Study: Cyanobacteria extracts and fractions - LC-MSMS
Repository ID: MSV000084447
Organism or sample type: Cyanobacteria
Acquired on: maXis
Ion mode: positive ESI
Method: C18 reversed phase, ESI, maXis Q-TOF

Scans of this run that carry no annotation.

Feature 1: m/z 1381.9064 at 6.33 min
495.322 (6)
695.435 (5)
709.457 (6)
1379.883 (7)
1381.907 (999)

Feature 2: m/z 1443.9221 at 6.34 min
413.216 (15)
455.224 (11)
495.324 (19)
577.337 (11)
651.378 (23)
652.385 (14)
677.420 (13)
693.390 (41)
694.396 (19)
699.408 (37)
711.398 (24)
717.456 (12)
725.420 (14)
735.403 (22)
741.421 (110)
742.425 (14)
753.412 (25)
785.440 (12)
1367.887 (11)
1381.908 (496)
1382.909 (332)
1383.911 (110)
1384.929 (35)
1385.920 (16)
1439.874 (37)
1440.872 (82)
1441.874 (92)
1443.925 (999)

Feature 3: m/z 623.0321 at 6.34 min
289.931 (44)
325.261 (60)
331.942 (71)
351.951 (66)
373.956 (36)
393.964 (160)
413.970 (109)
415.967 (106)
455.983 (141)
457.979 (38)
475.989 (170)
477.986 (258)
540.004 (723)
541.008 (73)
558.014 (242)
623.032 (999)

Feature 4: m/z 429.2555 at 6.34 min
131.060 (46)
133.073 (53)
163.050 (59)
169.095 (79)
170.983 (89)
180.962 (37)
188.995 (187)
191.085 (90)
267.154 (166)
268.159 (41)
273.169 (59)
285.158 (146)
301.129 (206)
303.174 (486)
304.175 (42)
317.125 (269)
318.127 (54)
321.186 (84)
345.169 (71)
359.241 (157)
360.238 (39)
363.179 (116)
369.194 (43)
387.237 (51)
409.302 (84)
411.317 (52)
427.294 (50)
429.255 (999)

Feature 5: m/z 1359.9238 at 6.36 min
123.052 (173)
183.117 (231)
223.151 (999)
251.112 (223)
263.186 (781)
267.217 (337)
269.124 (566)
277.129 (217)
295.213 (189)
307.216 (216)
333.195 (271)
351.278 (172)
373.229 (264)
373.266 (230)
391.241 (202)
405.291 (185)
423.270 (170)
555.367 (303)
569.382 (312)
587.393 (675)
588.397 (206)
605.405 (380)
619.421 (486)
620.421 (186)
637.431 (412)
655.440 (227)
669.462 (175)
687.471 (228)

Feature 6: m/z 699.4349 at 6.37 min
107.054 (76)
119.058 (64)
121.072 (65)
139.087 (85)
149.107 (87)
155.080 (73)
183.117 (191)
191.122 (75)
223.149 (147)
263.185 (175)
282.157 (121)
337.162 (157)
351.176 (82)
356.197 (92)
369.186 (83)
383.128 (190)
384.131 (106)
395.204 (70)
397.143 (154)
413.216 (87)
557.312 (85)
674.417 (81)
674.904 (63)
675.376 (98)
690.426 (85)
693.390 (89)
696.436 (71)
699.435 (999)

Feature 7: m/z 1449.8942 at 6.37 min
109.075 (28)
123.052 (33)
307.207 (21)
339.088 (33)
495.316 (57)
496.320 (35)
577.337 (36)
673.395 (22)
677.430 (24)
699.404 (40)
700.413 (21)
718.454 (28)
741.416 (181)
742.425 (75)
743.412 (32)
1160.705 (33)
1321.886 (47)
1381.909 (605)
1382.914 (589)
1383.911 (288)
1384.912 (106)
1385.950 (26)
1427.886 (26)
1444.936 (87)
1445.934 (999)
1446.935 (707)
1447.936 (245)
1449.908 (38)

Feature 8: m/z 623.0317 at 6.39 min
289.930 (42)
331.944 (73)
351.950 (57)
393.964 (149)
413.971 (107)
415.965 (98)
455.984 (131)
475.989 (143)
477.985 (292)
478.988 (40)
540.004 (749)
541.007 (84)
558.014 (249)
623.032 (999)

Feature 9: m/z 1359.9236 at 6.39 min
183.116 (152)
223.151 (999)
245.177 (184)
251.111 (197)
263.186 (464)
267.218 (285)
269.124 (398)
307.214 (229)
321.156 (188)
333.195 (255)
337.257 (156)
373.229 (253)
373.264 (152)
391.237 (227)
405.258 (213)
405.293 (208)
537.358 (155)
555.367 (304)
569.389 (223)
587.393 (653)
601.417 (178)
605.405 (410)
619.420 (312)
637.431 (274)
638.438 (171)
651.446 (172)
655.448 (209)
687.471 (320)

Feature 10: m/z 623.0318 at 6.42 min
289.930 (42)
290.915 (38)
291.926 (38)
331.943 (85)
351.950 (74)
393.965 (174)
413.970 (89)
415.966 (93)
455.982 (144)
457.977 (39)
475.990 (137)
477.985 (282)
540.004 (842)
541.007 (77)
558.015 (253)
623.032 (999)

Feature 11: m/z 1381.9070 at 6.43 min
97.033 (9)
149.106 (10)
155.082 (7)
163.089 (7)
171.057 (7)
175.124 (7)
223.151 (33)
224.156 (10)
264.190 (10)
275.220 (7)
281.166 (7)
293.241 (7)
334.271 (9)
605.418 (8)
638.428 (8)
659.452 (7)
682.450 (8)
688.421 (7)
693.402 (9)
695.424 (9)
696.482 (13)
699.446 (8)
709.458 (8)
710.451 (11)
722.398 (7)
1099.689 (8)
1379.894 (34)
1381.905 (999)

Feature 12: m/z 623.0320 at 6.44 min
289.930 (47)
331.944 (82)
351.950 (61)
393.964 (155)
413.970 (100)
415.966 (92)
455.983 (147)
457.980 (42)
475.988 (172)
477.986 (261)
540.004 (830)
541.006 (90)
558.015 (280)
623.033 (999)

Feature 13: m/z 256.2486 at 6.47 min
81.036 (18)
88.041 (143)
95.053 (21)
101.922 (27)
102.059 (144)
111.048 (25)
116.077 (65)
130.096 (39)
134.952 (18)
144.115 (27)
153.100 (20)
158.130 (49)
193.995 (19)
200.177 (26)
212.219 (37)
256.248 (999)

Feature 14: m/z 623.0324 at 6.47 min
289.929 (36)
331.943 (97)
351.950 (67)
353.946 (45)
393.964 (157)
413.971 (97)
415.967 (95)
455.983 (143)
457.979 (55)
475.989 (176)
477.985 (279)
540.004 (766)
541.006 (75)
558.015 (235)
623.032 (999)

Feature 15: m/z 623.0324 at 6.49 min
269.924 (44)
287.936 (39)
289.931 (57)
290.912 (47)
331.944 (91)
351.950 (86)
353.945 (39)
373.956 (42)
393.964 (172)
395.960 (41)
413.971 (128)
415.966 (136)
455.983 (191)
457.980 (47)
475.990 (197)
477.985 (352)
478.984 (43)
540.004 (946)
541.007 (104)
558.015 (294)
623.031 (999)

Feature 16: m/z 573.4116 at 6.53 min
105.039 (14)
107.056 (14)
109.071 (19)
119.057 (23)
121.073 (33)
131.058 (22)
145.074 (17)
147.052 (16)
163.089 (14)
173.112 (14)
181.079 (21)
183.096 (18)
185.110 (15)
201.072 (16)
207.096 (14)
223.130 (16)
235.129 (22)
237.148 (31)
249.150 (17)
299.184 (59)
322.261 (27)
329.185 (14)
331.222 (16)
396.091 (14)
570.404 (212)
571.341 (34)
571.402 (93)
573.413 (999)

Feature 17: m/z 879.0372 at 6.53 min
96.996 (350)
101.030 (144)
129.026 (151)
131.006 (126)
157.025 (999)
161.057 (96)
183.118 (315)
185.023 (526)
223.150 (185)
235.064 (187)
249.081 (375)
249.169 (130)
299.186 (130)
359.248 (134)
371.187 (504)
372.187 (184)
389.197 (104)
427.311 (97)
429.257 (174)
563.367 (100)
581.385 (109)
613.411 (134)
631.418 (171)
681.457 (171)
875.562 (198)
876.526 (163)
877.009 (120)
877.506 (150)

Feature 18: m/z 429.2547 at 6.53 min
93.038 (30)
131.057 (32)
167.082 (127)
169.095 (34)
170.983 (94)
185.110 (39)
188.995 (294)
189.998 (34)
267.186 (29)
268.188 (33)
293.162 (48)
301.127 (400)
302.135 (95)
303.208 (34)
311.181 (163)
315.113 (103)
317.125 (114)
318.125 (32)
329.190 (55)
341.224 (81)
359.231 (70)
360.236 (43)
367.179 (34)
387.233 (47)
426.330 (41)
427.240 (244)
427.333 (999)
429.255 (869)

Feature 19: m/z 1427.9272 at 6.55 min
182.103 (6)
251.109 (6)
263.190 (13)
264.187 (14)
307.121 (6)
345.195 (8)
369.282 (9)
429.262 (7)
495.331 (13)
549.249 (13)
642.218 (6)
695.435 (14)
717.460 (7)
733.443 (8)
830.535 (8)
913.025 (6)
1050.424 (6)
1185.635 (6)
1397.935 (7)
1410.791 (6)
1423.739 (7)
1423.921 (114)
1424.926 (188)
1425.924 (231)
1427.926 (999)

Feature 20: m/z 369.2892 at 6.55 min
95.052 (22)
136.951 (14)
161.110 (12)
177.104 (12)
198.119 (12)
283.016 (15)
284.996 (31)
293.165 (73)
311.179 (240)
312.179 (14)
329.185 (120)
330.197 (17)
369.288 (999)

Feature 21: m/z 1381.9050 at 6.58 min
183.115 (5)
223.151 (12)
263.187 (13)
267.223 (5)
695.436 (9)
1097.679 (7)
1378.892 (7)
1379.890 (95)
1381.905 (999)

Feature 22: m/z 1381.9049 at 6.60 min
223.152 (8)
263.184 (10)
495.322 (8)
695.439 (8)
1377.901 (13)
1378.910 (20)
1379.890 (317)
1381.904 (999)

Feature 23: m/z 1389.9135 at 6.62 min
109.072 (46)
132.959 (37)
133.074 (40)
137.071 (45)
155.084 (48)
165.104 (35)
183.117 (66)
191.121 (45)
205.139 (75)
221.174 (44)
223.153 (82)
227.161 (49)
263.185 (91)
267.221 (50)
307.214 (109)
329.244 (35)
353.251 (90)
356.260 (36)
431.292 (36)
473.362 (45)
607.393 (43)
644.422 (37)
661.437 (41)
709.460 (94)
857.527 (38)
1385.929 (81)
1387.622 (287)
1389.911 (999)

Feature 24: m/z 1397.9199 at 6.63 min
223.150 (38)
263.188 (28)
269.123 (19)
1395.921 (962)
1397.921 (999)

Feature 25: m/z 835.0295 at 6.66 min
101.028 (688)
123.053 (375)
129.027 (344)
129.064 (302)
147.091 (256)
155.082 (610)
159.092 (311)
161.058 (266)
183.116 (845)
215.146 (263)
223.151 (985)
231.158 (263)
249.169 (999)
293.197 (272)
331.252 (252)
341.235 (318)
359.250 (361)
399.247 (302)
427.313 (248)
545.357 (407)
563.372 (647)
581.380 (456)
595.397 (459)
613.409 (629)
631.423 (840)
632.425 (465)
681.455 (495)
682.464 (270)

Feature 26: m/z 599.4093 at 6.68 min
109.071 (999)
119.057 (231)
121.072 (90)
131.058 (106)
133.074 (122)
135.054 (231)
137.069 (128)
143.059 (176)
145.075 (167)
147.055 (690)
157.076 (230)
158.085 (129)
159.057 (240)
159.092 (99)
169.079 (126)
171.093 (184)
173.074 (159)
173.110 (174)
183.095 (120)
184.102 (99)
191.123 (139)
195.097 (118)
197.113 (141)
207.096 (132)
209.114 (167)
221.115 (117)
233.115 (124)
259.133 (89)

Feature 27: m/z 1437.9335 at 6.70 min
223.152 (9)
225.171 (5)
307.215 (5)
495.319 (9)
691.432 (5)
709.433 (7)
751.467 (10)
1153.704 (7)
1154.709 (8)
1365.921 (7)
1378.934 (5)
1437.931 (999)

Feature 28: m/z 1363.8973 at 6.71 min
223.151 (10)
249.169 (6)
495.327 (10)
563.372 (6)
681.462 (7)
682.470 (6)
691.438 (9)
695.435 (7)
891.556 (5)
1079.651 (6)
1363.896 (999)

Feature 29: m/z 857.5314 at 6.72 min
96.997 (284)
101.029 (999)
111.015 (170)
123.052 (282)
129.027 (271)
143.047 (219)
147.092 (172)
155.082 (590)
161.057 (488)
183.117 (757)
215.145 (167)
223.152 (816)
225.058 (422)
231.163 (172)
249.168 (877)
263.187 (212)
275.188 (177)
305.234 (185)
341.241 (185)
359.250 (174)
391.276 (169)
427.312 (270)
563.370 (169)
595.394 (174)
613.409 (301)
631.422 (314)
681.459 (342)
857.521 (176)

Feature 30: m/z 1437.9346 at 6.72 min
155.084 (10)
331.210 (10)
361.211 (10)
443.319 (10)
495.328 (14)
500.328 (9)
621.411 (10)
677.436 (11)
695.472 (10)
705.508 (9)
707.456 (11)
709.444 (15)
710.455 (10)
751.476 (12)
876.502 (10)
929.424 (10)
1365.912 (15)
1366.904 (15)
1368.890 (12)
1378.926 (11)
1384.894 (9)
1435.902 (11)
1437.929 (999)

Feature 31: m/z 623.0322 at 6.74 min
289.929 (55)
331.942 (102)
351.951 (56)
353.945 (42)
393.964 (161)
413.969 (108)
415.967 (95)
455.982 (167)
467.287 (58)
475.989 (193)
477.985 (304)
540.005 (838)
541.005 (99)
558.014 (275)
563.348 (224)
564.351 (84)
621.392 (626)
623.032 (999)

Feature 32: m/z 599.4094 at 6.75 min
105.038 (119)
109.071 (744)
119.056 (193)
133.074 (196)
135.052 (127)
143.060 (125)
145.076 (187)
147.055 (430)
155.082 (238)
157.078 (299)
159.057 (204)
161.071 (133)
169.078 (119)
171.093 (145)
173.074 (124)
173.110 (197)
183.094 (122)
207.096 (163)
209.111 (150)
221.114 (178)
235.129 (133)
319.183 (441)
320.186 (131)
337.196 (999)
338.199 (350)
355.207 (236)
597.425 (156)
599.413 (142)

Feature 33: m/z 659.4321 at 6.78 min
105.039 (122)
107.054 (119)
109.071 (999)
119.056 (240)
131.059 (122)
135.053 (139)
143.061 (119)
145.075 (176)
147.056 (316)
149.073 (142)
157.075 (191)
159.057 (210)
159.093 (172)
161.072 (211)
169.080 (199)
171.092 (188)
173.111 (249)
185.112 (266)
195.097 (163)
197.111 (187)
199.129 (206)
207.093 (116)
209.115 (181)
213.111 (224)
221.115 (127)
225.112 (124)
251.162 (123)
336.242 (131)

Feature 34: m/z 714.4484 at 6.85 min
95.016 (36)
99.049 (36)
107.055 (33)
121.072 (49)
123.053 (40)
129.064 (38)
135.090 (45)
139.087 (44)
147.090 (37)
149.107 (46)
155.082 (44)
159.094 (36)
183.116 (149)
223.150 (35)
247.131 (28)
256.135 (58)
263.186 (49)
267.218 (54)
290.171 (49)
337.159 (36)
351.177 (45)
358.200 (32)
367.205 (46)
369.187 (81)
405.152 (59)
683.380 (61)
701.393 (62)
714.450 (999)

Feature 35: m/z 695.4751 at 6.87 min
95.053 (267)
97.032 (317)
107.055 (401)
121.073 (249)
123.053 (489)
125.068 (295)
135.090 (300)
145.075 (248)
147.091 (341)
149.107 (477)
155.082 (515)
159.093 (400)
161.109 (290)
165.104 (252)
167.120 (268)
175.125 (255)
183.117 (713)
191.122 (449)
195.116 (258)
223.151 (985)
245.173 (304)
263.185 (999)
267.217 (700)
289.203 (263)
307.216 (304)
373.264 (285)
577.385 (295)
627.428 (246)

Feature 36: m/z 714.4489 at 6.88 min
95.017 (54)
107.056 (64)
121.072 (74)
123.053 (56)
147.091 (67)
149.109 (66)
163.124 (47)
165.069 (48)
165.102 (104)
167.121 (52)
183.118 (133)
191.121 (46)
223.152 (123)
256.137 (53)
342.186 (68)
358.202 (50)
369.188 (92)
373.266 (47)
417.227 (66)
479.267 (57)
683.378 (75)
694.491 (76)
695.494 (65)
701.396 (70)
705.437 (52)
711.458 (72)
712.494 (162)
714.450 (999)

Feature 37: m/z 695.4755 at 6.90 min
121.072 (305)
123.051 (496)
125.067 (410)
135.090 (472)
145.076 (497)
147.092 (360)
149.107 (593)
151.086 (318)
155.082 (592)
159.092 (456)
161.110 (299)
175.125 (356)
183.116 (982)
187.090 (345)
187.127 (357)
191.122 (543)
195.118 (383)
223.152 (722)
245.174 (367)
263.185 (999)
265.202 (288)
267.218 (851)
289.201 (411)
307.216 (313)
373.262 (320)
577.386 (289)
595.396 (388)
609.413 (371)

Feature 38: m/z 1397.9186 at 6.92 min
129.026 (21)
183.117 (11)
215.149 (9)
223.152 (34)
225.163 (9)
263.185 (34)
267.216 (20)
289.202 (9)
307.216 (12)
319.254 (22)
321.158 (12)
351.279 (17)
355.254 (9)
369.290 (11)
373.269 (13)
537.352 (9)
569.381 (15)
587.393 (15)
619.417 (14)
637.432 (12)
655.444 (23)
661.431 (13)
673.451 (10)
717.457 (11)
1393.916 (19)
1394.907 (32)
1395.922 (78)
1397.916 (999)

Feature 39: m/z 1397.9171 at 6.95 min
129.025 (12)
163.087 (6)
175.125 (7)
183.117 (18)
223.151 (24)
251.116 (7)
263.188 (32)
267.217 (17)
307.213 (7)
351.282 (10)
373.269 (7)
391.244 (7)
391.274 (6)
423.319 (9)
441.280 (7)
495.327 (10)
569.385 (11)
587.397 (9)
605.402 (7)
619.421 (8)
637.431 (9)
655.442 (10)
661.430 (7)
717.459 (8)
1393.905 (31)
1394.907 (47)
1395.921 (91)
1397.917 (999)

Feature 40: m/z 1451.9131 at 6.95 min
95.016 (7)
155.081 (8)
181.100 (8)
183.116 (6)
263.182 (7)
267.222 (6)
307.140 (7)
495.329 (7)
695.467 (5)
723.429 (15)
1167.659 (5)
1392.888 (6)
1394.900 (5)
1397.905 (17)
1398.917 (9)
1451.912 (999)

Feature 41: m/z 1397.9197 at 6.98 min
223.151 (40)
263.186 (31)
1393.912 (23)
1394.910 (31)
1395.923 (999)
1397.924 (658)

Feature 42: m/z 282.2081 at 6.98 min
81.035 (12)
134.069 (423)
135.073 (32)
136.076 (18)
149.095 (12)
170.071 (22)
195.090 (11)
210.107 (40)
211.114 (18)
226.143 (45)
240.257 (12)
241.255 (13)
282.208 (999)

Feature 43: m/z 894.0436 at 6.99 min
96.997 (472)
101.029 (433)
123.051 (223)
129.029 (156)
155.083 (112)
157.026 (780)
161.057 (186)
183.118 (184)
184.120 (100)
185.022 (999)
186.024 (135)
199.038 (209)
223.152 (223)
249.081 (473)
249.169 (213)
250.083 (102)
359.244 (83)
391.276 (103)
545.363 (90)
564.376 (101)
597.377 (126)
611.396 (109)
613.410 (102)
631.415 (145)
681.457 (107)
714.448 (116)
714.953 (121)
723.432 (91)

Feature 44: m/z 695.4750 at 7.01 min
97.033 (213)
107.055 (278)
121.073 (238)
123.052 (429)
125.068 (218)
129.063 (201)
135.090 (258)
145.075 (268)
147.091 (292)
149.107 (296)
155.082 (443)
159.093 (316)
161.109 (226)
165.104 (229)
173.109 (210)
183.116 (651)
187.128 (228)
191.123 (291)
223.151 (999)
233.100 (211)
245.173 (246)
263.186 (695)
267.217 (458)
289.202 (219)
307.214 (226)
373.265 (329)
595.397 (192)
627.426 (187)

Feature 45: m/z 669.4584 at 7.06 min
97.033 (300)
107.055 (175)
123.052 (271)
125.068 (137)
129.027 (561)
129.063 (226)
135.090 (180)
147.092 (258)
149.107 (180)
155.082 (230)
159.093 (149)
161.109 (213)
165.104 (134)
173.110 (138)
183.116 (332)
187.126 (150)
191.123 (182)
193.066 (255)
205.139 (168)
211.078 (148)
219.157 (154)
223.151 (999)
224.153 (146)
245.174 (179)
251.113 (248)
263.186 (387)
267.218 (142)
405.295 (147)

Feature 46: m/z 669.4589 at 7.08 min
97.033 (230)
107.055 (160)
121.073 (134)
123.052 (241)
129.027 (576)
129.064 (246)
135.090 (174)
147.092 (218)
149.108 (175)
155.083 (186)
161.109 (240)
165.068 (148)
173.111 (168)
183.116 (316)
187.127 (151)
193.066 (208)
205.140 (182)
211.078 (125)
223.152 (999)
224.154 (139)
237.097 (148)
245.175 (163)
251.112 (209)
263.186 (418)
267.217 (165)
269.123 (148)
277.130 (148)
569.382 (141)

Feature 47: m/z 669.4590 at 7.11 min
97.033 (304)
119.056 (215)
121.072 (232)
123.053 (210)
129.028 (574)
129.063 (237)
147.091 (360)
149.107 (236)
155.083 (236)
159.092 (212)
161.109 (219)
183.116 (365)
187.127 (188)
191.123 (184)
193.065 (259)
205.140 (183)
223.152 (999)
224.155 (178)
237.094 (216)
251.112 (242)
263.187 (418)
267.217 (197)
277.130 (208)
339.279 (274)
351.277 (285)
649.303 (202)
667.315 (350)
667.447 (251)

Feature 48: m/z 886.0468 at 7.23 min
96.996 (492)
101.028 (200)
116.989 (72)
129.028 (98)
131.006 (79)
155.082 (92)
157.025 (999)
161.057 (159)
183.117 (183)
185.023 (886)
186.026 (79)
199.040 (179)
223.151 (231)
249.081 (711)
249.169 (218)
250.084 (83)
291.146 (72)
359.248 (109)
545.360 (75)
563.372 (100)
581.385 (99)
595.397 (98)
613.411 (137)
631.420 (181)
632.425 (78)
663.448 (95)
681.460 (148)
682.461 (74)

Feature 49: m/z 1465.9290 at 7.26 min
495.332 (10)
699.400 (12)
737.457 (7)
751.456 (5)
1181.682 (6)
1182.678 (6)
1395.921 (24)
1396.928 (24)
1397.927 (9)
1398.926 (6)
1405.898 (6)
1412.950 (7)
1463.935 (9)
1465.930 (999)

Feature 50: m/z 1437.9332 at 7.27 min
495.325 (7)
709.450 (7)
751.463 (8)
1153.695 (6)
1437.933 (999)

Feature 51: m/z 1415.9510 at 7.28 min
123.052 (170)
129.027 (473)
183.117 (247)
223.151 (999)
245.174 (172)
251.112 (197)
263.186 (958)
267.218 (489)
269.124 (182)
289.204 (183)
307.215 (289)
339.243 (172)
351.280 (233)
373.264 (294)
405.258 (220)
405.293 (319)
551.371 (178)
569.382 (437)
587.394 (442)
601.410 (289)
619.421 (551)
620.424 (187)
629.405 (178)
637.431 (219)
651.447 (262)
661.433 (252)
669.459 (261)
687.470 (174)
